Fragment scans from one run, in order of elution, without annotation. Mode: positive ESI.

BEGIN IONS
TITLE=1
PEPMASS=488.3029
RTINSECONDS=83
59.061 5
119.086 45
135.080 18
249.105 9
281.146 8
391.337 11
397.191 8
408.376 9
415.214 78
417.349 10
417.385 11
453.383 9
471.274 100
471.393 19
END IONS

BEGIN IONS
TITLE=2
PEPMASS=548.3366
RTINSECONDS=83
59.061 2
119.087 1
184.071 22
185.074 5
186.076 3
475.116 1
487.219 2
505.219 2
505.237 3
513.350 1
531.191 4
531.377 5
546.604 2
548.344 100
END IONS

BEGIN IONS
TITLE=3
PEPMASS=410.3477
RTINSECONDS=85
89.060 11
132.141 5
133.084 14
177.109 9
231.214 5
239.147 56
243.240 6
268.165 13
333.284 9
350.162 7
357.283 23
375.289 24
393.319 77
410.347 100
END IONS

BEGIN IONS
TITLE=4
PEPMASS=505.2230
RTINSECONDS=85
59.062 21
223.048 1
363.294 2
364.291 12
391.333 1
445.212 1
469.402 1
487.278 1
487.296 1
487.363 1
488.213 1
505.223 100
END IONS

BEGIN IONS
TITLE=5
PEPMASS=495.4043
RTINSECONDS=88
59.062 13
184.073 36
267.160 51
435.194 16
441.367 24
453.175 12
454.155 100
454.178 16
459.384 29
459.400 17
477.244 37
477.315 15
477.396 46
495.402 77
END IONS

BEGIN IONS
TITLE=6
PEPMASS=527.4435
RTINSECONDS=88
59.063 21
122.106 1
219.175 2
426.150 1
469.129 1
469.155 4
474.357 2
483.292 1
492.379 2
509.271 1
510.235 2
527.443 100
END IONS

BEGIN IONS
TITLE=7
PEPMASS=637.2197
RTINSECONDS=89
59.061 8
349.165 10
517.344 24
517.365 14
534.296 10
559.351 10
559.372 18
577.372 100
619.386 6
620.290 9
620.332 4
637.223 72
END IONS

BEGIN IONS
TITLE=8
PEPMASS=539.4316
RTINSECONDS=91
223.166 7
261.110 4
279.235 5
361.267 5
379.276 9
391.354 12
405.369 5
467.394 7
485.400 8
503.407 29
504.413 16
521.420 100
522.424 17
539.436 49
END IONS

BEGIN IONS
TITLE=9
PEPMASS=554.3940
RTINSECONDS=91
184.072 12
478.331 7
496.340 100
554.392 16
END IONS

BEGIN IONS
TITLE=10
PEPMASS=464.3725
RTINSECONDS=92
163.147 19
167.105 6
177.167 6
187.149 12
205.159 17
223.169 81
387.334 6
391.108 12
401.336 7
411.330 26
429.338 27
447.169 100
447.347 76
464.372 68
END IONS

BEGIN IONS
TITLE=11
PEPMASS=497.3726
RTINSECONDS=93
86.097 4
104.108 21
105.111 7
124.999 7
184.073 100
185.076 34
314.277 7
479.334 60
495.765 5
END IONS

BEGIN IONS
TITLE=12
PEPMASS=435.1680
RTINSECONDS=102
117.010 7
135.017 2
147.021 4
159.018 3
165.028 9
183.042 16
229.003 43
353.181 3
375.177 4
379.104 15
399.329 2
417.353 6
418.210 3
435.172 100
END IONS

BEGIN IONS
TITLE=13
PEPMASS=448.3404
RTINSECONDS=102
88.110 4
89.058 5
133.085 13
177.111 10
340.208 28
348.720 26
348.734 5
367.325 4
389.271 14
431.191 14
431.210 12
431.234 13
439.832 5
448.344 100
END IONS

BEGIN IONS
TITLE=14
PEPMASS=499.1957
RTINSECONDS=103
393.180 2
457.152 32
499.199 100
END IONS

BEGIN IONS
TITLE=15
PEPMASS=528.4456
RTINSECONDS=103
59.062 12
104.106 13
295.245 13
387.287 61
387.305 13
469.293 100
473.137 30
475.380 13
493.402 25
510.299 77
511.286 21
511.328 11
511.401 25
528.440 78
END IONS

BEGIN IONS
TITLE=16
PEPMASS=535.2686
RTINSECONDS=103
59.062 13
104.107 1
183.044 1
255.158 1
435.175 1
475.203 1
476.228 1
477.225 1
518.265 2
518.399 1
533.592 1
535.272 100
END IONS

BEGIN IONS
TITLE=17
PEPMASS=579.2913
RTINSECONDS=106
88.112 4
301.142 100
549.155 12
579.297 68
END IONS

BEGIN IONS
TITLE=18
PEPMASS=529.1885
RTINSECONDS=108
473.129 64
488.205 5
529.188 100
END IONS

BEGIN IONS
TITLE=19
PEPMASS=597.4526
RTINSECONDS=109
59.063 1
184.072 3
217.054 1
317.118 1
319.113 3
319.196 6
500.088 1
510.352 17
550.148 2
561.492 1
579.451 2
579.491 1
580.166 7
597.451 100
END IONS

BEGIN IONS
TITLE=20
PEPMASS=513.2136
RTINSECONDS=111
457.153 100
513.214 48
END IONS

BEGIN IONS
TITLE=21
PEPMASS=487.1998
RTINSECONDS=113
59.063 1
157.062 1
219.056 12
263.159 1
275.140 1
281.265 1
353.122 5
353.137 1
405.185 1
416.358 4
469.397 3
470.366 3
470.406 4
487.202 100
END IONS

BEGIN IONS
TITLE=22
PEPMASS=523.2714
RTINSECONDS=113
59.062 17
104.108 10
105.109 2
184.073 44
185.077 10
359.190 2
419.190 3
463.291 3
469.392 2
505.347 20
505.427 12
523.270 100
END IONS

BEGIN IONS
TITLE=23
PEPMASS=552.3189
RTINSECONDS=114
88.111 15
104.116 3
237.163 6
419.347 3
455.137 4
476.235 6
481.363 3
492.150 7
492.246 4
493.234 4
509.248 3
517.391 9
535.404 5
552.317 100
END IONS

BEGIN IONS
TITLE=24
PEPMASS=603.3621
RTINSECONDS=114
301.140 25
325.213 100
603.366 65
END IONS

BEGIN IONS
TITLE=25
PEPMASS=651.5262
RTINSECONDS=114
59.063 7
143.159 1
163.113 1
184.076 3
219.163 1
339.164 1
370.205 1
595.249 8
595.275 5
595.304 1
651.532 100
END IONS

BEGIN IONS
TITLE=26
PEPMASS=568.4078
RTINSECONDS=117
184.073 11
492.346 6
510.357 100
568.409 17
END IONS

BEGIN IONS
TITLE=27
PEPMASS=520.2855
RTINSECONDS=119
313.117 16
447.191 35
503.253 100
520.283 21
END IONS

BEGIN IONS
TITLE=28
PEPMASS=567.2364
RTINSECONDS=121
59.062 11
414.314 1
466.184 1
507.246 1
509.397 1
514.416 1
523.197 2
526.239 5
532.329 1
532.435 1
532.466 2
549.458 2
550.455 2
567.239 100
END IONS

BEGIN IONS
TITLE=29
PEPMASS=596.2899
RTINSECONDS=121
88.113 24
317.119 4
492.334 2
511.366 3
543.411 6
560.456 7
561.390 2
561.492 7
578.482 12
578.522 3
579.156 4
596.288 100
END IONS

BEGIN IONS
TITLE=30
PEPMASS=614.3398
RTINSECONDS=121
89.060 13
133.085 31
177.112 23
221.135 9
415.252 100
451.218 20
473.263 31
532.339 73
554.248 6
554.322 11
579.484 15
597.453 67
597.513 6
614.340 94
END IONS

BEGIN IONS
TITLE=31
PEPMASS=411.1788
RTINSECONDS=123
89.065 6
105.073 10
133.066 77
133.088 5
135.081 5
199.130 5
215.106 8
291.216 6
296.187 25
304.703 12
375.320 4
393.333 16
411.179 100
END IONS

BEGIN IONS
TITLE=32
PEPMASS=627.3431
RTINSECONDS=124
97.076 23
139.121 3
301.144 2
610.494 2
627.344 100
END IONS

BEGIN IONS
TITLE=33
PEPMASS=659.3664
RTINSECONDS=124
87.057 12
129.102 54
129.123 2
177.116 3
460.277 7
600.338 3
659.370 100
END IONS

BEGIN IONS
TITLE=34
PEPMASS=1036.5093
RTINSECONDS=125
397.202 6
531.276 100
548.299 54
1036.514 49
END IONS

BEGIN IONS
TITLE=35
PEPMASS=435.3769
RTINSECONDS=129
59.063 13
117.011 2
147.018 2
165.033 3
183.040 7
229.002 12
322.041 2
377.135 2
377.204 7
379.104 9
391.219 3
417.303 2
417.339 3
435.379 100
END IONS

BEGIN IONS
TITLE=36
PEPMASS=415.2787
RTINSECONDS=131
119.086 7
295.195 100
313.207 5
355.218 20
415.281 84
END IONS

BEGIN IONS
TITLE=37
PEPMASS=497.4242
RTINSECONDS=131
184.078 10
246.157 4
377.200 100
425.386 7
437.135 9
437.209 17
437.260 15
443.387 9
461.397 21
497.424 37
END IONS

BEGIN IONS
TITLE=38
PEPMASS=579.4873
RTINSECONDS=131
301.141 100
301.209 25
561.485 8
END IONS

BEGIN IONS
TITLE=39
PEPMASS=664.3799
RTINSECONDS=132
132.143 11
184.073 64
259.170 16
517.233 12
535.242 29
570.230 39
570.253 10
601.389 11
604.367 14
606.340 26
620.427 26
647.342 42
647.366 100
662.267 12
END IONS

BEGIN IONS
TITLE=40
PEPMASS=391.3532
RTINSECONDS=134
149.023 100
167.033 12
279.158 7
END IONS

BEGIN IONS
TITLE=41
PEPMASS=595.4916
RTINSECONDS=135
279.226 6
317.114 11
375.355 6
391.345 8
391.361 5
405.373 7
435.351 11
447.378 4
541.475 4
559.473 57
560.481 17
577.485 100
578.480 6
595.488 76
END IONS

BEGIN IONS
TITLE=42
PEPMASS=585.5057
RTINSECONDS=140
89.060 14
133.085 28
134.089 7
177.112 17
178.115 6
221.137 5
327.202 4
328.203 4
371.227 84
372.230 100
568.451 33
END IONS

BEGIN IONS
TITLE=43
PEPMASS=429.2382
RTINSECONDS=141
85.029 1
295.193 1
326.337 1
411.325 1
429.242 100
END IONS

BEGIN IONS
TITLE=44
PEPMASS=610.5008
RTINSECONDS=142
277.220 8
279.231 26
295.227 7
297.241 4
315.261 5
327.227 7
328.233 7
391.360 6
403.358 17
539.439 7
557.457 34
575.468 100
593.480 98
610.500 57
END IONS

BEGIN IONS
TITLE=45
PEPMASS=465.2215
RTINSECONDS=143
59.065 6
119.083 9
220.122 23
223.148 15
235.149 100
237.159 21
251.148 7
281.106 12
299.118 7
313.138 9
331.150 86
361.199 15
405.214 9
465.228 33
END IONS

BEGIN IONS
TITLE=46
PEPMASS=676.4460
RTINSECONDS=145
184.072 14
616.178 46
618.473 2
640.455 8
676.453 100
END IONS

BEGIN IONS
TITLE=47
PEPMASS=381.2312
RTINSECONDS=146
321.210 100
381.233 10
END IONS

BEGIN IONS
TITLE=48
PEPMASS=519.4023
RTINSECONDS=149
129.103 2
228.140 2
239.159 10
303.234 3
331.313 3
382.308 2
399.175 1
457.331 1
460.242 1
466.367 3
484.372 5
501.408 2
502.389 4
519.404 100
END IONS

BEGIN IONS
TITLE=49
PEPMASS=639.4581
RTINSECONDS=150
395.093 5
526.182 9
527.192 23
582.247 20
583.250 100
622.315 10
639.455 31
END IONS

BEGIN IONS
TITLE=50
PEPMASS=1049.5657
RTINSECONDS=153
413.267 47
413.323 25
659.286 40
1049.566 100
END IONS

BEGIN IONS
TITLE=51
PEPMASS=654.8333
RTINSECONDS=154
337.024 5
393.086 5
525.180 15
526.184 8
581.243 48
582.247 33
637.305 87
638.309 100
END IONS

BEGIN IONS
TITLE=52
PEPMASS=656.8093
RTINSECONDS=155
525.180 7
527.191 7
581.244 24
582.245 9
583.250 35
584.257 10
637.308 69
638.308 6
639.310 100
640.316 39
654.332 11
656.808 30
END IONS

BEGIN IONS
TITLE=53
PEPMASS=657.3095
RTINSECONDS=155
528.188 5
581.243 6
582.243 5
583.249 10
584.251 27
637.303 16
638.305 14
639.315 6
640.315 100
END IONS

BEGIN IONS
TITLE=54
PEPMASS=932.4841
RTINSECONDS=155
581.244 10
637.306 100
654.331 43
932.486 9
END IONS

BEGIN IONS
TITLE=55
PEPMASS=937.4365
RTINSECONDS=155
301.141 36
659.288 90
937.439 100
END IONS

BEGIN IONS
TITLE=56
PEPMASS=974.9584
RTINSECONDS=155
581.240 16
637.307 100
638.307 26
639.312 5
654.326 25
655.341 6
659.286 75
660.293 12
974.959 86
END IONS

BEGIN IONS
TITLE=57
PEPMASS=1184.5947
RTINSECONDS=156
397.200 5
531.274 100
548.300 15
637.309 6
1184.601 61
END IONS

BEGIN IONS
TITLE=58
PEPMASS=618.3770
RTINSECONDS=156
88.113 24
119.085 1
337.239 3
338.235 2
339.254 3
340.253 3
531.273 8
618.377 100
END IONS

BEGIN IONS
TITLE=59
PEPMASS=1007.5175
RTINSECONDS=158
369.297 30
370.302 26
371.304 15
581.239 14
617.469 7
637.306 100
638.307 19
654.331 28
655.345 6
659.300 6
724.413 92
725.400 7
947.512 35
1007.529 53
END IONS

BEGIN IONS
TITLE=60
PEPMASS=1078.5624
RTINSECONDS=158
397.201 6
531.273 100
548.302 11
1078.573 60
END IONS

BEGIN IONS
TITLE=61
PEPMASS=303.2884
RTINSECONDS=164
59.064 7
107.069 100
119.090 49
149.091 22
199.023 38
247.071 14
285.173 45
END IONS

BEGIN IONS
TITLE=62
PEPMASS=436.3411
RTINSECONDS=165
88.112 7
149.024 20
167.031 8
181.023 10
217.054 9
261.043 14
363.152 4
377.125 25
391.288 29
401.323 5
419.260 100
419.320 6
419.372 9
END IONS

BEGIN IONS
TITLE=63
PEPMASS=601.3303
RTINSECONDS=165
71.061 25
89.059 2
177.113 3
323.282 4
357.327 3
415.259 2
416.281 2
520.403 2
541.351 8
541.378 3
565.378 2
583.475 10
592.933 8
601.329 100
END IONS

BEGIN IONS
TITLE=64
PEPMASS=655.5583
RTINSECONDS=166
526.185 5
582.247 32
638.309 100
655.564 22
END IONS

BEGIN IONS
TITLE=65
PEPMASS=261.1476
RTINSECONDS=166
54.991 4
91.054 7
95.084 6
98.977 100
99.976 22
139.999 30
141.007 10
158.997 10
159.028 10
160.001 27
160.035 9
200.064 5
201.062 36
244.119 9
END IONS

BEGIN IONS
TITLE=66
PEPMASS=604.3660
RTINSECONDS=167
74.098 12
119.088 2
184.071 4
185.086 3
323.273 8
324.292 10
325.273 17
326.273 15
441.319 5
463.344 2
531.269 3
531.297 4
569.437 2
604.359 100
END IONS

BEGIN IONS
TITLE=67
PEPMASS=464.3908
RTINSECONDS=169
74.097 89
86.098 14
88.111 10
125.003 21
184.073 100
343.005 7
368.904 7
391.277 9
406.325 5
429.096 13
429.335 7
447.334 9
END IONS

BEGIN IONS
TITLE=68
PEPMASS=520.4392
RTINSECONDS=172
129.103 6
205.155 7
223.172 15
239.161 8
240.175 9
340.198 5
375.313 6
391.288 6
414.272 13
462.361 8
467.386 32
485.400 34
503.301 14
503.408 100
END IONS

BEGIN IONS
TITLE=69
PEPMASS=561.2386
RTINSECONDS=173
59.067 1
301.141 1
501.340 1
502.296 1
525.476 1
543.479 2
561.236 100
END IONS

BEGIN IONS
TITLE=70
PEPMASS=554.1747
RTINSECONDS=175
207.033 8
223.063 19
266.999 21
281.052 17
355.068 58
371.102 100
420.186 12
445.119 6
537.155 10
537.437 28
554.174 29
END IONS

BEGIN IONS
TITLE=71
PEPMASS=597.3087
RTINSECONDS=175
59.062 7
245.227 2
281.245 7
317.265 6
455.143 5
537.275 2
544.456 2
544.480 2
561.486 5
562.491 14
579.497 10
580.492 3
580.516 2
597.309 100
END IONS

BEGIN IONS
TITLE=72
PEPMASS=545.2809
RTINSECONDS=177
183.041 12
229.002 29
379.112 9
435.168 100
545.280 49
END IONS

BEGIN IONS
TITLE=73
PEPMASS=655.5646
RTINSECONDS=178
59.062 9
444.347 9
526.180 4
582.252 21
620.299 5
638.309 57
655.558 100
END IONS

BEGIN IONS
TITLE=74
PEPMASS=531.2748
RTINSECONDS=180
119.085 39
133.063 7
235.149 2
243.101 2
263.128 7
307.117 4
397.198 10
411.179 6
531.274 100
END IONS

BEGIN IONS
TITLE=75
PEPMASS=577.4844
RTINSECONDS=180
119.084 5
279.232 4
391.353 11
405.352 4
413.258 5
413.345 3
505.430 4
523.439 5
532.281 18
541.434 3
541.460 4
542.462 3
559.475 50
577.486 100
END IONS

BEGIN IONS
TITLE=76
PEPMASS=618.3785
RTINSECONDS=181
88.075 2
88.112 24
119.088 2
184.073 3
229.000 2
318.271 2
337.235 1
338.236 6
435.178 2
531.270 4
531.287 2
600.513 3
601.471 2
618.375 100
END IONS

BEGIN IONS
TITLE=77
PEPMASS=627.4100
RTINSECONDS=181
219.173 100
434.366 10
610.395 22
610.426 7
627.419 99
END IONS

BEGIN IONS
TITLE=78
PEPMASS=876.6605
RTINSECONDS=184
177.119 1
313.297 1
486.352 1
577.497 2
577.525 6
603.532 6
603.573 1
772.490 1
816.421 2
859.522 2
859.613 4
859.632 4
859.673 2
876.661 100
END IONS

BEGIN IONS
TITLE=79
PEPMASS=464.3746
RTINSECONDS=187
59.060 20
74.098 100
177.121 22
223.167 31
341.195 38
343.015 38
404.279 25
405.224 58
423.208 92
423.253 38
429.386 59
431.075 34
447.325 43
447.349 17
END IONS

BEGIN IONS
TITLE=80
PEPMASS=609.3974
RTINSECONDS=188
151.070 3
167.071 10
301.133 3
303.137 4
324.233 5
325.229 2
433.367 42
463.290 2
549.263 4
574.476 2
592.459 2
592.481 3
592.511 4
609.400 100
END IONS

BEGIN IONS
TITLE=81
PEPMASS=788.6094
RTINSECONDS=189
184.077 7
309.207 34
310.212 25
383.245 10
402.262 10
443.267 100
443.297 9
444.273 99
476.289 9
654.506 15
668.542 18
728.269 11
728.457 13
728.535 95
END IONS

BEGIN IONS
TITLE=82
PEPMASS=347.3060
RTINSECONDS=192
71.090 4
95.087 5
98.981 5
133.067 13
253.253 5
255.260 36
255.266 13
269.961 11
327.287 9
329.238 9
329.296 100
330.088 6
END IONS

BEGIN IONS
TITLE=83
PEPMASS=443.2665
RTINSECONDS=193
309.209 21
323.226 100
341.234 4
383.247 19
383.282 6
END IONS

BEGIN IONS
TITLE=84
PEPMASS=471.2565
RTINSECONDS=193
59.063 2
327.282 2
328.293 17
413.264 48
418.370 5
436.391 11
454.304 6
454.330 3
454.396 4
471.257 100
END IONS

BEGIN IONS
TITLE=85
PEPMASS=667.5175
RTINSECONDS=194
301.148 3
309.212 19
323.226 32
329.241 2
341.232 2
383.250 7
607.379 3
607.445 2
607.496 38
650.376 2
667.518 100
END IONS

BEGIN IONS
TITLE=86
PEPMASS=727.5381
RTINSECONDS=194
309.210 9
323.224 11
383.253 7
443.269 15
607.498 20
667.521 100
END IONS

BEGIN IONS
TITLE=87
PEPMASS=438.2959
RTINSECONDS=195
112.999 11
169.025 65
421.271 100
438.299 30
END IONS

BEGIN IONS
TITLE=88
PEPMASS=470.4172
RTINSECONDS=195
113.059 5
309.250 5
327.289 100
407.398 8
410.293 10
417.369 24
417.391 6
435.286 8
435.386 61
453.216 7
453.299 16
453.368 6
453.398 14
470.419 34
END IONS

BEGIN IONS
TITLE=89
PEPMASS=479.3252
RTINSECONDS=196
59.063 22
88.112 88
89.116 21
443.344 5
479.327 100
END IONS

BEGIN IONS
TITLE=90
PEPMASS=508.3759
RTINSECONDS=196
88.113 31
118.040 2
118.085 2
118.123 3
223.900 1
314.247 1
379.104 2
448.225 7
448.293 2
473.398 4
491.235 5
491.304 2
491.412 6
508.373 100
END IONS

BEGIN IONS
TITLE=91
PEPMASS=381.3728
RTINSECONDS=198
102.129 100
103.086 12
103.130 45
149.027 7
163.142 5
172.942 7
260.958 12
321.215 10
323.228 15
349.322 5
363.336 7
364.171 9
364.316 7
381.368 7
END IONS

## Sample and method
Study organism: Homo sapiens
Neuropathy: Neuropathy
Clinical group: Pre-diabetic
Method: reversed-phase LC-MS QTOF positive mode
Study: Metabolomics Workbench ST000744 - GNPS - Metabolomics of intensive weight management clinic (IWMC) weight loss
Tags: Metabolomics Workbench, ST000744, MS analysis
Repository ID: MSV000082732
